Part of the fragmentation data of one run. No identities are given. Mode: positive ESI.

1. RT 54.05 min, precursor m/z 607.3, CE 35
363.2/98, 395.2/999, 396.4/83, 575.2/25

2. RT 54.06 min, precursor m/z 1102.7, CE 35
485.2/125, 486.3/202, 504.3/57, 607.3/71, 608.3/51, 647.2/153, 648.3/197, 665.3/727, 666.3/999, 835.3/85, 892.5/84, 989.7/55, 1044.4/246, 1084.6/381

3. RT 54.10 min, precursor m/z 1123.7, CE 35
863.5/25, 994.6/67, 1037.6/40, 1065.6/999, 1066.7/37, 1095.6/36, 1105.6/245

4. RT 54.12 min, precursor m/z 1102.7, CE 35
485.3/198, 486.4/250, 487.3/72, 607.4/76, 608.3/92, 647.3/343, 648.4/322, 665.3/806, 666.3/999, 892.3/94, 893.4/120, 1044.5/298, 1084.0/85, 1084.7/529

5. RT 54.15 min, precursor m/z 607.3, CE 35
363.2/109, 395.2/999, 396.2/90, 575.4/32

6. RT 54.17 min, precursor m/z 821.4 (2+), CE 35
478.2/225, 668.5/640, 677.0/351, 682.5/868, 733.4/237, 739.1/440, 799.2/272, 804.6/576, 812.7/999, 1133.5/361, 1169.5/467, 1226.5/515, 1227.6/272, 1246.6/419

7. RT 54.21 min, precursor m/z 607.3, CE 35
363.2/93, 395.2/999, 396.2/85, 575.3/29

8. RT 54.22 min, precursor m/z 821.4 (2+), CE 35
668.3/341, 669.1/306, 682.2/679, 682.9/420, 739.0/556, 799.1/313, 804.2/500, 805.1/277, 812.7/999, 813.6/333, 1133.5/297, 1169.5/311, 1226.5/483, 1246.6/388

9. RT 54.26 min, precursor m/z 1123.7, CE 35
863.4/25, 994.6/73, 1037.7/41, 1065.6/999, 1066.7/37, 1095.6/38, 1105.6/236

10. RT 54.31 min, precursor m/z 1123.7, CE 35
863.5/24, 994.6/64, 1037.6/41, 1065.6/999, 1066.6/43, 1095.7/32, 1105.6/251

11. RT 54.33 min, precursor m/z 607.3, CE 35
363.2/86, 395.2/999, 396.2/89, 575.3/29

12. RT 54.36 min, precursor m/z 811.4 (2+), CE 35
666.6/104, 680.2/524, 681.1/126, 722.8/119, 736.7/999, 737.5/322, 788.3/199, 789.1/70, 793.3/77, 794.1/81, 1066.5/66, 1164.5/117, 1165.6/172, 1222.6/71

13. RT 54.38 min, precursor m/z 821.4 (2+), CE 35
668.6/999, 682.3/870, 683.1/510, 691.1/435, 738.8/576, 804.2/641, 805.0/498, 812.5/825, 813.1/846, 1133.5/515, 1169.5/649, 1226.6/601, 1227.6/453, 1246.6/583

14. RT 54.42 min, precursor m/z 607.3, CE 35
363.2/82, 395.2/999, 396.3/103, 575.3/23

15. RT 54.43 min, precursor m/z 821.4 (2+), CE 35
478.2/304, 668.2/365, 668.9/389, 682.5/826, 725.2/308, 733.7/341, 739.0/547, 804.4/659, 812.4/430, 813.0/999, 1169.4/408, 1226.5/595, 1227.5/324, 1246.6/331

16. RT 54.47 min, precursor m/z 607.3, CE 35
363.2/81, 395.2/999, 396.3/94, 575.4/25

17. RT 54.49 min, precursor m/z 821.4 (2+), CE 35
668.6/682, 677.0/283, 682.2/695, 683.0/297, 733.6/403, 739.0/630, 799.2/321, 803.9/381, 804.6/355, 812.7/999, 1133.5/372, 1169.4/375, 1226.6/544, 1246.6/338

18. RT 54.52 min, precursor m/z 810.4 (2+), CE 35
666.0/144, 680.0/575, 722.6/157, 727.6/58, 736.5/999, 787.9/132, 788.5/55, 793.2/91, 994.5/43, 1065.5/93, 1164.5/204, 1165.6/77, 1221.5/107, 1222.5/39

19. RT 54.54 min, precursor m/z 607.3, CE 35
363.2/85, 395.2/999, 396.2/82, 575.2/42

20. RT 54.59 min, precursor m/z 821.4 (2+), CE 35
668.5/639, 682.5/872, 691.0/276, 725.1/271, 739.0/482, 799.0/259, 804.2/612, 805.0/229, 812.9/999, 1133.5/282, 1169.5/400, 1226.6/401, 1246.6/379, 1247.7/225

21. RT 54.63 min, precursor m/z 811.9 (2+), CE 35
666.2/84, 667.1/114, 680.2/363, 680.9/361, 681.5/115, 722.9/108, 723.6/125, 736.8/626, 737.5/999, 788.7/232, 789.5/88, 794.1/134, 1165.6/172, 1166.6/134

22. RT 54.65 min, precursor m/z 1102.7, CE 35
339.3/112, 485.2/130, 486.3/225, 487.2/54, 608.4/96, 647.3/218, 648.3/275, 665.3/641, 666.3/999, 746.3/44, 892.5/90, 1044.3/305, 1074.5/58, 1084.6/393

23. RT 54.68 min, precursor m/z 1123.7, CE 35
994.6/66, 1037.6/38, 1065.6/999, 1066.6/52, 1095.6/36, 1105.6/242

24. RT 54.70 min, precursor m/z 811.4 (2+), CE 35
666.2/93, 679.8/125, 680.5/380, 722.7/94, 728.0/58, 736.9/999, 788.3/129, 789.1/54, 794.0/54, 802.0/54, 1066.5/48, 1164.5/100, 1165.6/131, 1222.5/52

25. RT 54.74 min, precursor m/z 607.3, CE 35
363.2/90, 395.2/999, 396.2/95, 575.3/31

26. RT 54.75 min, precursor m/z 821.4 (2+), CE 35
478.3/262, 668.5/439, 677.2/234, 682.5/696, 733.7/241, 739.1/274, 804.5/521, 812.7/999, 813.5/284, 1133.6/229, 1169.5/289, 1226.5/339, 1227.5/221, 1246.5/257

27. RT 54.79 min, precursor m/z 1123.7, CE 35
863.6/22, 898.5/20, 994.6/73, 1037.6/43, 1065.6/999, 1066.7/47, 1095.7/38, 1105.7/247

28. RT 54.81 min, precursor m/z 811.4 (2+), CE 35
666.2/174, 680.2/525, 681.0/137, 722.8/140, 736.7/999, 737.5/308, 788.3/198, 789.0/55, 793.2/58, 794.1/89, 1066.5/60, 1164.5/94, 1165.6/182, 1222.5/82

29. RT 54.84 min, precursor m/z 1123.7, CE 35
863.6/28, 994.6/73, 1037.6/38, 1065.6/999, 1066.7/36, 1095.6/36, 1105.7/264

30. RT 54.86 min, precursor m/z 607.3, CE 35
363.2/104, 395.2/999, 396.3/107, 575.4/27

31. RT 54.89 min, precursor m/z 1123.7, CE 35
863.5/30, 994.6/75, 1037.6/41, 1065.6/999, 1066.6/38, 1095.6/41, 1105.7/248

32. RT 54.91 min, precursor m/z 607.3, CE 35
363.2/83, 395.3/999, 396.3/86, 575.3/29

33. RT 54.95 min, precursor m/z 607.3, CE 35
363.2/92, 395.2/999, 396.2/95

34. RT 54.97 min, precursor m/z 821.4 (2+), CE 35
478.2/218, 648.3/192, 668.2/369, 676.9/251, 682.2/354, 683.0/205, 739.0/464, 804.3/622, 812.7/999, 1133.6/349, 1169.6/328, 1226.6/297, 1227.6/226, 1246.6/387

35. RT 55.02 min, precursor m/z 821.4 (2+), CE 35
668.6/514, 682.5/829, 691.1/231, 725.0/231, 733.7/274, 739.0/534, 799.0/298, 804.1/461, 804.7/533, 812.7/999, 1133.5/337, 1169.5/336, 1226.6/506, 1246.5/408

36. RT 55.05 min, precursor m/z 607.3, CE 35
363.2/111, 395.2/999, 396.3/109, 575.3/40

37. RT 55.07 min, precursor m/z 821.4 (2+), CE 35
478.3/280, 668.3/375, 669.0/267, 682.3/818, 702.0/272, 739.1/448, 798.9/220, 804.5/461, 812.7/999, 1133.5/299, 1169.4/522, 1226.5/469, 1227.5/261, 1246.6/444

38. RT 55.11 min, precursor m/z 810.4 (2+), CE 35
666.0/173, 680.0/559, 722.5/154, 727.8/63, 736.5/999, 788.0/186, 793.1/94, 994.5/42, 1065.5/89, 1066.5/34, 1164.5/212, 1165.6/65, 1221.6/98, 1222.6/31

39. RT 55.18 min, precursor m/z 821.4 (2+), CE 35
668.3/254, 669.0/280, 677.1/225, 682.5/676, 691.0/222, 733.6/211, 739.1/324, 804.3/319, 812.7/999, 813.5/428, 1169.5/299, 1226.6/371, 1227.6/227, 1246.6/302

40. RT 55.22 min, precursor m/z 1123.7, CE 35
863.5/24, 994.6/76, 1037.6/39, 1065.6/999, 1066.6/34, 1095.7/35, 1105.6/248

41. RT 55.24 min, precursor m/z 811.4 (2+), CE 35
666.6/125, 679.9/259, 680.6/333, 723.0/113, 736.7/999, 737.6/255, 788.3/184, 789.0/59, 793.3/69, 1065.5/60, 1066.5/55, 1164.5/127, 1165.5/153, 1222.6/65

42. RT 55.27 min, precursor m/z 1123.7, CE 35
994.6/63, 1037.7/38, 1065.6/999, 1066.7/44, 1095.7/35, 1105.7/235

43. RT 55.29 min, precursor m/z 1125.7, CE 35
995.6/49, 996.6/77, 1039.6/47, 1066.6/507, 1067.6/999, 1097.7/41, 1106.7/99, 1107.7/264

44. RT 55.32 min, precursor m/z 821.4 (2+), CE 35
668.3/386, 669.0/406, 682.3/652, 682.9/402, 725.1/382, 733.6/484, 798.9/450, 804.5/928, 812.4/565, 813.2/999, 1133.5/668, 1169.5/541, 1226.6/612, 1246.6/612

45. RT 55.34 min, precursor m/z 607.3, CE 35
363.2/88, 395.2/999, 396.2/107, 575.2/38

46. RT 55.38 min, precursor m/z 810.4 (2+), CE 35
666.0/162, 680.0/539, 722.6/157, 727.7/58, 736.5/999, 788.1/186, 792.8/43, 793.5/72, 994.5/51, 1065.4/98, 1164.5/197, 1165.5/85, 1221.6/98, 1222.7/40

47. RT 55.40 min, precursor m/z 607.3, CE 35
363.2/87, 395.2/999, 396.3/122, 575.4/32

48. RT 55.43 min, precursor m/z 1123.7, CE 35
863.6/26, 898.6/21, 994.6/91, 1037.6/40, 1065.6/999, 1066.6/50, 1095.8/29, 1105.7/246

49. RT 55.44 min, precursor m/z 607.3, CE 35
363.2/81, 395.2/999, 396.2/84, 575.3/30

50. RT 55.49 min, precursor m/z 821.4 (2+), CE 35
668.5/591, 677.1/348, 682.5/999, 739.5/266, 799.2/271, 804.2/629, 812.4/330, 813.1/864, 1133.5/314, 1169.5/485, 1226.5/497, 1227.5/270, 1246.6/380, 1247.6/262

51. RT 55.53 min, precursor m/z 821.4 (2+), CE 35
668.5/453, 677.1/284, 682.5/654, 702.1/222, 733.6/250, 799.1/361, 804.6/382, 812.7/999, 1133.4/347, 1169.5/292, 1226.5/410, 1227.6/227, 1246.5/397, 1247.6/251

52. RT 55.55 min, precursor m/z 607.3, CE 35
363.2/89, 395.2/999, 396.2/113, 575.2/34

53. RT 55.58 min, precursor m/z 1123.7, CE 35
863.4/27, 994.6/62, 1037.6/39, 1065.6/999, 1066.7/35, 1095.7/38, 1105.7/245

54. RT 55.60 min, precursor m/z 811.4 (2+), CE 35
666.1/130, 680.1/491, 681.0/113, 722.6/129, 736.7/999, 737.5/228, 788.2/183, 793.2/68, 801.8/62, 1065.5/60, 1164.5/135, 1165.5/132, 1221.6/61, 1222.6/59

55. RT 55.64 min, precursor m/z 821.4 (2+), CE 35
668.5/605, 682.3/749, 682.9/284, 691.0/292, 733.6/358, 738.7/300, 799.1/357, 804.4/414, 812.7/999, 1133.5/400, 1169.5/431, 1226.5/535, 1227.5/281, 1246.6/354

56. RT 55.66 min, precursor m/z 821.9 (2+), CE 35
478.3/238, 668.3/366, 668.9/263, 677.3/294, 682.5/999, 702.1/240, 739.0/497, 804.3/509, 812.8/824, 813.5/277, 1133.5/276, 1169.5/363, 1226.5/397, 1246.7/255

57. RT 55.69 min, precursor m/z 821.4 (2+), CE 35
478.3/234, 668.6/438, 677.1/288, 682.6/814, 733.6/230, 739.1/534, 804.2/372, 805.0/258, 812.7/999, 813.5/210, 1133.7/274, 1169.5/338, 1226.5/274, 1246.6/351

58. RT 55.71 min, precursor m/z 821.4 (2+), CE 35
668.3/451, 676.9/283, 682.5/999, 725.0/294, 738.9/331, 799.1/468, 803.8/352, 804.6/693, 812.5/557, 813.1/798, 1133.6/375, 1169.5/511, 1226.6/562, 1246.6/417

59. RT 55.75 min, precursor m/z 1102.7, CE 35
339.2/64, 485.3/115, 486.4/222, 487.1/85, 608.3/144, 647.3/164, 648.4/245, 665.3/917, 666.4/999, 892.3/94, 893.3/111, 971.5/88, 1044.5/294, 1084.5/522

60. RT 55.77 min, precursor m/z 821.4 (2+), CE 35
478.3/357, 668.3/616, 682.3/825, 682.9/374, 725.1/355, 739.1/607, 799.1/432, 804.2/791, 804.9/371, 812.7/999, 1133.6/434, 1169.5/580, 1226.5/730, 1246.6/421

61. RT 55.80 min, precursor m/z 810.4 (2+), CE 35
666.0/158, 680.0/587, 722.6/156, 728.2/42, 736.5/999, 788.1/189, 792.8/51, 793.6/63, 994.4/51, 1065.5/96, 1164.5/196, 1165.6/80, 1221.6/90, 1222.7/39

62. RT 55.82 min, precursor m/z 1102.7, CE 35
339.2/63, 485.3/146, 486.3/158, 607.4/113, 608.4/111, 647.3/153, 648.3/248, 665.3/712, 666.4/999, 892.4/173, 893.4/113, 1044.3/305, 1074.3/61, 1084.7/376

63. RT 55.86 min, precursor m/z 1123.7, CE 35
863.5/24, 994.6/70, 1037.6/40, 1065.6/999, 1066.7/36, 1095.6/32, 1105.6/252

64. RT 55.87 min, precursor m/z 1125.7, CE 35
864.6/23, 995.6/58, 996.6/72, 1038.7/29, 1039.6/36, 1066.6/702, 1067.6/999, 1068.6/23, 1096.7/23, 1097.7/40, 1106.7/154, 1107.7/249

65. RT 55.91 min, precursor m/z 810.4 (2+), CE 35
666.0/152, 680.0/561, 722.4/103, 723.0/42, 727.7/59, 736.5/999, 788.1/182, 793.1/90, 994.5/44, 1065.5/83, 1164.5/192, 1165.5/74, 1221.5/92, 1222.7/41

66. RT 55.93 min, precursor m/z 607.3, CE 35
363.2/100, 395.2/999, 396.2/98, 575.3/31

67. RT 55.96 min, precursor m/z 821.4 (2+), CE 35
478.3/257, 668.3/389, 682.5/786, 733.7/286, 739.1/376, 799.1/310, 803.9/251, 804.6/404, 812.7/999, 1133.6/320, 1169.5/436, 1226.5/553, 1227.6/336, 1246.6/333

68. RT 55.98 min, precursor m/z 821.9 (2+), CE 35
668.5/416, 682.5/844, 725.1/287, 739.0/407, 799.1/254, 804.1/346, 804.9/285, 812.7/999, 813.6/293, 1133.5/301, 1169.4/390, 1226.6/403, 1227.5/229, 1246.7/282

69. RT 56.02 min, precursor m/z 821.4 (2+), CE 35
668.5/552, 677.2/279, 682.5/854, 691.1/270, 725.0/243, 733.7/365, 739.0/452, 799.1/310, 804.5/636, 812.8/999, 1133.5/434, 1169.5/411, 1226.5/496, 1246.6/457

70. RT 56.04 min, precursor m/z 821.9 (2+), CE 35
668.6/503, 677.2/288, 682.6/999, 691.1/312, 725.1/407, 739.5/258, 804.3/538, 804.9/263, 812.4/501, 813.1/811, 1169.5/296, 1226.5/384, 1246.6/365, 1247.5/254

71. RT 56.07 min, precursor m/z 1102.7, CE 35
485.4/205, 486.3/240, 607.3/91, 608.3/79, 647.2/226, 648.4/231, 665.2/902, 666.3/999, 892.4/150, 893.4/56, 989.5/73, 1043.6/87, 1044.5/348, 1084.5/492

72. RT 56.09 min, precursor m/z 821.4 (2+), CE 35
478.2/286, 668.5/625, 682.5/904, 725.1/273, 733.5/296, 739.1/571, 804.2/568, 812.7/999, 1133.5/384, 1169.5/463, 1226.4/486, 1227.5/239, 1246.6/396, 1247.7/234

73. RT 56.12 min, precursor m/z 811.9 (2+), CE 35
666.2/153, 680.3/545, 681.0/336, 723.0/224, 736.8/999, 737.5/660, 788.3/157, 789.1/150, 793.7/141, 802.2/96, 1066.5/85, 1165.6/225, 1166.6/113, 1222.6/84

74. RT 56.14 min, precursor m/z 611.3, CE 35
195.2/141, 196.1/94, 367.2/102, 370.2/103, 397.3/377, 398.3/651, 399.2/580, 437.1/145, 438.3/95, 448.3/352, 449.2/942, 450.2/999, 578.3/149, 579.3/278

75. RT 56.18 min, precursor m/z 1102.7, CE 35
339.4/87, 485.3/195, 486.2/170, 608.4/119, 647.3/248, 648.4/241, 665.4/749, 666.3/999, 892.4/82, 893.3/90, 971.5/69, 989.4/90, 1044.6/268, 1084.6/522

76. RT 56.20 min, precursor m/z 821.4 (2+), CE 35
478.2/296, 668.2/284, 669.0/248, 682.4/627, 725.1/232, 738.9/253, 799.1/273, 804.2/481, 812.7/999, 1133.5/278, 1169.5/350, 1226.5/408, 1227.5/222, 1246.6/303

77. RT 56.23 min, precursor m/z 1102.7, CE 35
339.2/82, 485.2/261, 486.2/148, 607.3/112, 608.3/64, 647.2/263, 648.4/264, 665.3/867, 666.3/999, 892.5/88, 893.5/94, 971.6/92, 1044.4/238, 1084.5/488

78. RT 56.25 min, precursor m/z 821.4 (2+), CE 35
478.3/257, 668.4/493, 677.1/355, 682.4/910, 733.6/343, 739.0/493, 799.2/358, 804.2/773, 812.7/999, 1133.5/412, 1169.5/464, 1226.4/446, 1246.7/444, 1247.7/256

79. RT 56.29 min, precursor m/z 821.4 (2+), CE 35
668.6/579, 677.1/344, 682.3/999, 725.1/405, 738.9/383, 804.5/652, 812.4/453, 813.0/965, 1133.5/491, 1169.5/622, 1226.5/797, 1227.5/410, 1246.6/582, 1247.7/354

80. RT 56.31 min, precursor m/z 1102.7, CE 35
339.2/66, 485.3/175, 486.3/162, 487.3/89, 607.4/65, 608.4/83, 647.3/234, 648.3/256, 665.3/725, 666.4/999, 892.4/113, 971.5/72, 1044.5/240, 1084.8/370

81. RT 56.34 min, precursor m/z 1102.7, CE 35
339.3/70, 485.4/214, 486.3/137, 607.3/98, 608.4/74, 647.4/133, 648.3/209, 665.3/675, 666.3/999, 892.5/73, 893.5/104, 971.5/89, 1044.6/247, 1084.5/434

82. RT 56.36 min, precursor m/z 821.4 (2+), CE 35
478.2/241, 668.4/677, 682.5/774, 691.1/340, 733.6/336, 739.1/340, 799.1/258, 804.1/580, 812.6/999, 1133.5/315, 1169.5/449, 1226.4/437, 1227.5/252, 1246.7/342

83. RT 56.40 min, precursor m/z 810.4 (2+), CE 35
666.0/161, 680.0/547, 722.6/165, 727.4/36, 736.5/999, 787.9/123, 788.5/75, 793.5/80, 994.5/45, 1065.4/94, 1164.5/217, 1165.6/72, 1221.5/97, 1222.5/39

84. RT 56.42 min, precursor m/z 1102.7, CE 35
485.2/240, 486.3/123, 504.2/64, 607.4/115, 608.3/104, 647.3/253, 648.4/248, 665.2/739, 666.3/999, 892.5/107, 893.5/70, 971.3/81, 1044.5/268, 1084.5/555

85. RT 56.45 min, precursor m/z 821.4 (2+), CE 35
668.3/294, 669.0/263, 682.2/400, 683.0/386, 691.1/238, 733.6/296, 804.2/330, 805.1/350, 812.7/999, 813.6/448, 1133.6/230, 1169.5/299, 1226.5/402, 1246.6/320

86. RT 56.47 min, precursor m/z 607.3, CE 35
363.2/95, 395.2/999, 396.3/102

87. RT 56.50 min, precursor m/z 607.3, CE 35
363.2/88, 395.2/999, 396.2/86, 575.2/27

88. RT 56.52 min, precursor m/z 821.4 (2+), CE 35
668.5/563, 682.2/474, 682.9/283, 690.8/216, 725.0/224, 738.8/381, 799.1/291, 804.2/612, 812.7/999, 1133.5/318, 1169.5/364, 1226.6/456, 1246.5/335, 1247.6/224

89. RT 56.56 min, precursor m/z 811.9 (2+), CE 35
666.3/153, 680.3/560, 681.0/317, 722.8/115, 723.5/102, 736.8/999, 737.5/689, 788.4/168, 789.0/159, 793.8/125, 802.3/87, 1164.6/99, 1165.6/210, 1166.6/115

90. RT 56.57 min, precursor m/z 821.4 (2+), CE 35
668.3/363, 668.9/320, 677.1/289, 682.5/761, 733.6/300, 739.0/415, 804.2/582, 805.0/287, 812.8/999, 813.5/358, 1133.5/337, 1169.5/305, 1226.6/383, 1246.6/292

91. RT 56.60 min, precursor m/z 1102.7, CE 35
485.3/152, 486.3/234, 487.3/71, 607.3/100, 608.3/76, 647.3/202, 648.4/333, 665.3/754, 666.3/999, 892.4/91, 893.5/130, 971.5/96, 1044.4/310, 1084.6/489

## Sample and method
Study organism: Hevea brasiliensis
MS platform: LTQ-FT (Thermo Fisher Scientific)
Run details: isolate: KDRI2022_MSR1_SSP002; tissue: leaf; organism: Hevea brasiliensis
Project: Hevea brasiliensis leaf metabolite analysis
